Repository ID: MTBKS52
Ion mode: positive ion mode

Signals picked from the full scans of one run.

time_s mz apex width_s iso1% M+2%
932 511.496 1.3e1 5 - -
932 167.987 1.3e1 9 - -
932 509.488 1.0e1 5 - -
933 158.967 2.7e1 11 - -
933 563.555 1.4e1 4 - -
933 484.485 1.3e1 2 - -
933 286.908 2.2e1 8 - -
933 110.521 1.6e1 33 - -
933 182.190 1.4e1 8 - -
934 552.545 4.2e1 3 - -
934 616.570 2.2e1 4 - -
934 596.617 2.1e1 3 - -
934 650.658 1.7e1 7 - -
934 109.519 1.2e1 9 - -
934 594.597 3.2e1 6 - -
934 580.575 2.7e1 4 - -
934 715.204 1.8e1 4 - -
934 137.969 1.5e1 7 - -
934 157.086 1.2e1 6 - -
934 112.479 5.3e0 6 - -
935 618.591 2.9e1 3 - -
935 576.552 2.8e1 5 - -
935 593.583 1.7e1 7 - -
935 100.965 1.1e1 4 - -
935 138.980 2.8e1 7 - -
935 111.974 1.2e1 4 - -
936 536.521 3.2e1 10 - -
936 592.588 3.1e1 5 - -
936 658.636 1.5e1 6 - -
936 149.028 1.0e1 3 - -
936 606.602 3.4e1 5 - -
936 562.546 2.9e1 5 - -
936 534.499 2.5e1 4 - -
936 927.230 1.7e1 6 - -
936 635.655 1.7e1 4 - -
936 480.443 1.3e1 8 - -
937 578.573 4.1e1 5 49 -
937 564.547 3.4e1 11 - -
937 512.510 2.4e1 5 - -
937 109.023 1.0e1 7 - -
937 580.586 3.6e1 8 - -
937 572.520 1.7e1 5 - -
937 136.026 1.5e1 6 - -
937 103.955 1.5e1 5 - -
937 589.543 5.1e0 4 - -
938 582.599 2.4e1 3 - -
938 518.456 1.3e1 4 - -
938 159.972 1.0e1 2 - -
938 547.495 9.1e0 6 - -
938 640.562 1.3e1 4 - -
938 124.967 1.2e1 6 - -
939 245.882 3.9e1 5 - -
939 591.574 1.6e1 4 - -
939 538.535 3.9e1 10 - -
939 146.981 3.1e1 11 - -
939 534.510 2.6e1 3 - -
939 494.479 2.1e1 5 - -
940 100.957 1.6e1 4 - -
940 115.965 3.9e1 9 - -
940 510.501 2.8e1 5 - -
940 165.996 2.4e1 3 - -
940 385.343 2.0e1 7 - -
940 154.975 1.4e1 7 - -
941 610.629 2.9e1 17 - -
941 624.653 2.3e1 11 - -
941 553.552 2.2e1 3 - -
941 642.617 1.9e1 6 - -
941 651.658 1.7e1 6 - -
941 675.633 1.2e1 3 - -
941 273.168 2.0e1 10 - -
941 163.985 1.9e1 5 - -
941 660.637 1.6e1 10 - -
941 513.528 1.0e1 5 - -
942 284.917 3.2e1 7 - -
942 102.128 1.9e1 3 - -
942 552.545 4.2e1 5 - -
942 506.468 1.6e1 6 - -
942 112.964 1.2e1 4 - -
942 686.662 1.1e1 3 - -
943 578.571 3.9e1 4 - -
943 170.988 8.3e0 4 - -
943 172.987 8.2e0 6 - -
943 592.583 3.3e1 4 - -
943 630.613 2.0e1 5 - -
943 577.539 1.8e1 8 - -
943 532.493 1.6e1 6 - -
943 101.965 1.1e1 4 - -
943 102.507 8.2e0 9 - -
944 764.444 2.4e1 3 - -
944 302.904 1.1e1 3 - -
944 751.528 1.0e1 4 - -
944 159.971 1.5e1 2 - -
944 273.263 9.1e0 4 - -
945 554.560 4.0e1 10 - -
945 927.252 1.8e1 7 - -
945 649.647 1.0e1 2 - -
945 524.516 3.6e1 14 - -
945 590.560 3.1e1 4 - -
945 183.966 2.0e1 8 - -
945 282.906 1.0e1 7 - -
945 105.955 9.0e0 8 - -
946 582.589 2.6e1 4 - -
946 624.628 2.3e1 10 - -
946 634.627 3.1e1 12 - -
946 593.574 2.5e1 2 - -
946 560.516 2.2e1 8 - -
947 142.991 3.4e1 7 - -
947 165.994 2.1e1 3 - -
947 286.913 1.6e1 3 - -
947 112.092 9.4e0 3 - -
947 167.987 7.6e0 4 - -
947 620.615 3.5e1 14 - -
947 506.479 1.1e1 4 - -
948 522.506 3.1e1 15 45 -
948 102.126 2.4e1 8 - -
948 393.216 2.0e1 6 - -
948 352.196 2.0e1 5 - -
948 637.659 1.5e1 5 - -
948 149.934 8.1e0 8 - -
948 678.687 1.8e1 4 - -
948 182.194 1.7e1 4 - -
948 158.960 1.3e1 5 - -
949 608.614 3.3e1 7 - -
949 563.543 1.9e1 6 - -
949 154.985 1.1e1 5 - -
949 540.544 3.3e1 4 - -
949 591.565 2.5e1 5 - -
949 607.602 2.0e1 9 - -
949 546.494 1.5e1 4 - -
949 443.326 1.4e1 5 - -
949 528.562 1.1e1 5 - -
949 499.503 8.1e0 5 - -
949 654.626 7.3e0 4 - -
950 145.958 3.2e1 5 - -
950 284.913 2.9e1 6 - -
950 646.635 2.4e1 7 - -
950 588.556 2.4e1 5 - -
950 553.553 2.0e1 6 - -
950 631.602 1.1e1 4 - -
950 715.197 2.3e1 6 - -
951 580.577 4.2e1 9 - -
951 650.656 2.5e1 5 - -
951 453.781 2.4e1 3 - -
951 555.562 1.4e1 3 - -
951 554.570 3.1e1 5 - -
951 648.634 2.3e1 5 - -
951 182.190 1.7e1 6 - -
951 532.499 1.1e1 4 - -
952 698.669 1.1e1 7 - -
952 592.586 4.1e1 8 - -
952 604.579 3.4e1 5 - -
952 114.016 1.3e1 6 - -
953 582.592 2.5e1 4 - -
953 508.495 2.3e1 7 - -
953 548.513 2.2e1 4 - -
953 567.578 2.1e1 5 - -
953 496.485 1.8e1 4 - -
953 662.665 1.6e1 5 - -
953 654.615 1.2e1 9 - -
953 157.087 1.2e1 11 - -
953 136.022 1.1e1 5 - -
953 692.719 1.0e1 3 - -
953 606.592 3.5e1 5 - -
953 284.920 2.3e1 7 - -
953 494.815 1.5e1 3 - -
954 594.598 4.2e1 23 - -
954 539.534 1.8e1 8 - -
954 646.623 2.6e1 14 - -
954 640.553 1.0e1 3 - -
954 137.962 1.0e1 2 - -
955 186.980 3.4e1 6 - -
955 616.572 2.6e1 11 - -
955 138.971 1.4e1 7 - -
955 102.092 1.1e1 4 - -
955 105.955 1.0e1 12 - -
955 112.519 3.5e1 6 - -
955 661.648 1.6e1 4 - -
955 603.555 1.2e1 7 - -
956 592.574 3.9e1 4 - -
956 648.631 3.1e1 3 - -
956 632.620 2.6e1 5 - -
956 581.571 2.1e1 4 - -
956 441.322 1.9e1 4 - -
956 250.186 1.3e1 4 - -
956 621.612 2.0e1 8 - -
957 656.600 1.4e1 4 - -
957 514.538 1.2e1 5 - -
957 245.877 2.4e1 4 - -
957 551.541 2.3e1 3 - -
957 609.615 2.1e1 4 - -
957 607.587 1.6e1 6 - -
958 560.524 2.4e1 5 - -
958 182.193 2.3e1 13 - -
958 624.644 2.0e1 4 - -
958 100.014 2.4e1 8 - -
958 224.994 1.4e1 8 - -
958 716.183 1.0e1 6 - -
958 637.312 8.1e0 5 - -
958 101.967 6.1e0 4 - -
959 610.612 2.8e1 4 - -
959 660.647 2.1e1 14 - -
959 600.550 1.6e1 9 - -
959 407.336 6.1e0 4 - -
959 538.540 4.1e1 26 - -
959 512.525 2.2e1 4 - -
959 114.015 1.3e1 3 - -
960 604.584 3.7e1 7 - -
960 509.480 1.2e1 5 - -
960 500.519 1.0e1 5 - -
960 574.532 2.4e1 10 - -
960 397.289 7.1e0 5 - -
961 552.553 3.7e1 6 - -
961 620.612 3.3e1 12 - -
961 630.596 3.1e1 5 - -
961 662.659 2.4e1 5 - -
961 158.958 1.4e1 4 - -
961 517.456 7.1e0 4 - -
961 117.958 6.1e0 4 - -
961 228.197 1.2e1 4 - -
961 102.506 6.1e0 5 - -
962 618.588 2.8e1 7 - -
962 498.503 1.9e1 10 - -
962 293.288 1.6e1 4 - -
962 142.997 1.3e1 8 - -
962 170.101 1.3e1 7 - -
962 302.898 9.8e0 6 - -
962 554.567 3.4e1 4 - -
962 562.536 2.9e1 6 - -
962 567.567 2.0e1 6 - -
962 470.477 1.7e1 4 - -
962 560.513 1.7e1 3 - -
962 109.521 1.0e1 15 - -
963 606.604 3.5e1 7 - -
963 110.519 1.4e1 15 - -
963 112.086 1.0e1 4 - -
963 223.994 4.0e1 3 - -
963 634.619 3.2e1 7 - -
963 661.645 1.2e1 5 - -
964 550.539 3.7e1 10 - -
964 522.490 2.7e1 3 - -
964 453.796 2.0e1 5 - -
964 548.521 2.9e1 14 - -
964 579.573 2.1e1 10 - -
964 642.585 1.4e1 7 - -
964 570.596 1.1e1 4 - -
965 582.592 3.1e1 11 - -
966 165.993 1.2e1 9 - -
966 698.663 1.0e1 4 - -
966 564.552 4.2e1 9 - -
966 592.579 4.1e1 13 - -
966 580.589 3.9e1 3 - -
966 622.616 3.3e1 4 - -
966 618.595 2.9e1 15 - -
966 536.523 2.8e1 6 - -
966 244.890 1.1e1 3 - -
966 236.166 6.1e0 6 - -
967 602.576 2.5e1 7 - -
967 662.653 2.4e1 6 - -
967 562.528 2.3e1 5 - -
967 526.528 2.0e1 6 - -
967 547.502 1.3e1 4 - -
967 647.633 1.7e1 5 - -
967 672.628 1.6e1 5 - -
967 508.496 1.4e1 4 - -
967 114.017 1.1e1 6 - -
967 813.213 8.1e0 5 - -
968 596.596 2.5e1 3 - -
968 520.472 1.8e1 5 - -
968 494.809 1.8e1 5 - -
968 676.684 1.6e1 3 - -
968 535.505 1.3e1 3 - -
968 524.521 3.0e1 4 - -
968 536.511 2.7e1 7 - -
968 149.020 1.2e1 3 - -
968 699.633 7.1e0 5 - -
969 622.627 3.2e1 5 - -
969 606.598 3.2e1 9 - -
969 631.595 1.1e1 4 - -
969 170.099 1.1e1 7 - -
969 454.446 1.0e1 6 - -
969 590.563 3.2e1 5 - -
969 243.887 3.0e1 8 - -
969 604.569 2.8e1 4 - -
969 656.623 2.0e1 4 - -
969 575.522 1.6e1 5 - -
970 490.819 9.1e0 5 - -
970 241.888 3.0e1 9 - -
970 453.785 2.7e1 5 - -
970 101.506 1.5e1 3 - -
970 228.191 1.4e1 3 - -
970 629.613 9.1e0 7 - -
970 721.683 4.1e0 3 - -
971 319.307 3.4e1 4 - -
971 604.581 3.3e1 14 - -
971 112.518 2.0e1 12 - -
971 112.085 1.9e1 4 - -
971 245.881 1.6e1 5 - -
971 157.083 1.5e1 6 - -
971 480.452 1.4e1 7 - -
971 320.295 1.3e1 4 - -
971 523.504 1.3e1 5 - -
971 290.217 1.1e1 4 - -
971 110.521 9.8e0 3 - -
971 587.524 8.7e0 4 - -
971 319.299 3.7e1 4 - -
971 572.525 1.4e1 3 - -
971 145.950 1.2e1 5 - -
971 115.968 1.1e1 6 - -
971 584.640 1.0e1 3 - -
971 287.881 8.1e0 5 - -
971 528.459 7.1e0 4 - -
971 489.416 5.1e0 4 - -
972 630.600 2.6e1 7 - -
972 182.194 2.5e1 10 - -
972 610.629 2.3e1 6 - -
972 512.515 2.0e1 6 - -
972 217.106 1.7e1 6 - -
972 539.527 1.2e1 5 - -
972 159.971 9.5e0 3 - -
972 608.604 3.6e1 6 - -
972 616.586 2.5e1 4 - -
972 522.505 2.0e1 7 - -
972 664.670 1.8e1 6 - -
972 520.484 1.5e1 4 - -
972 619.603 1.4e1 4 - -
972 565.549 1.2e1 8 - -
973 596.611 3.1e1 4 - -
973 623.648 1.5e1 4 - -
973 355.278 1.3e1 5 - -
973 112.113 1.0e1 8 - -
973 124.090 1.0e1 6 - -
974 650.652 2.3e1 2 - -
974 145.958 2.1e1 7 - -
974 645.622 1.5e1 6 - -
974 496.493 1.1e1 4 - -
974 704.707 8.6e0 3 - -
974 622.632 2.8e1 4 - -
974 656.624 1.9e1 8 - -
975 578.558 3.8e1 7 - -
975 101.515 9.1e0 4 - -
975 170.980 9.1e0 3 - -
975 594.599 3.7e1 6 - -
975 590.574 2.5e1 5 - -
975 484.483 1.4e1 4 - -
975 284.302 1.3e1 4 - -
976 538.525 3.5e1 3 - -
976 630.589 2.7e1 5 - -
976 624.631 1.6e1 4 - -
976 506.466 1.5e1 3 - -
976 101.009 1.1e1 9 - -
976 632.609 2.9e1 14 - -
976 524.516 2.4e1 6 - -
976 147.933 1.6e1 6 - -
976 165.992 1.1e1 2 - -
976 680.696 1.1e1 4 - -
976 391.299 1.0e1 3 - -
977 494.813 2.0e1 5 - -
977 508.500 1.8e1 3 - -
977 620.613 3.1e1 8 - -
977 574.529 1.7e1 4 - -
977 359.243 1.5e1 4 - -
977 102.093 1.4e1 3 - -
978 568.577 3.9e1 23 - -
978 103.958 3.0e1 24 - -
978 142.993 1.7e1 4 - -
978 635.627 1.2e1 4 - -
978 584.474 7.1e0 5 - -
978 602.567 2.3e1 6 - -
978 182.189 2.0e1 5 - -
978 688.685 8.1e0 5 - -
979 592.571 3.8e1 3 39 -
979 548.520 2.4e1 4 - -
979 532.476 1.7e1 6 - -
979 497.478 8.1e0 6 - -
979 140.993 2.7e1 4 - -
979 662.668 1.8e1 5 - -
979 698.643 1.2e1 5 - -
979 183.965 9.1e0 6 - -
979 677.673 7.1e0 4 - -
980 566.562 4.2e1 14 - -
980 217.102 2.1e1 5 - -
980 648.620 2.1e1 5 - -
980 561.523 1.4e1 2 - -
980 149.025 1.3e1 7 - -
980 600.557 1.8e1 3 - -
980 506.469 1.4e1 5 - -
980 577.567 1.3e1 8 - -
980 560.510 1.3e1 3 - -
980 707.502 8.1e0 4 - -
981 223.990 3.2e1 6 - -
981 243.888 2.8e1 5 - -
981 145.951 1.7e1 6 - -
981 609.619 1.7e1 4 - -
981 605.604 1.4e1 5 - -
981 105.962 1.2e1 5 - -
981 626.540 9.1e0 4 - -
981 140.996 3.0e1 8 - -
981 453.783 2.8e1 5 - -
981 510.506 2.2e1 4 - -
981 102.085 2.1e1 5 - -
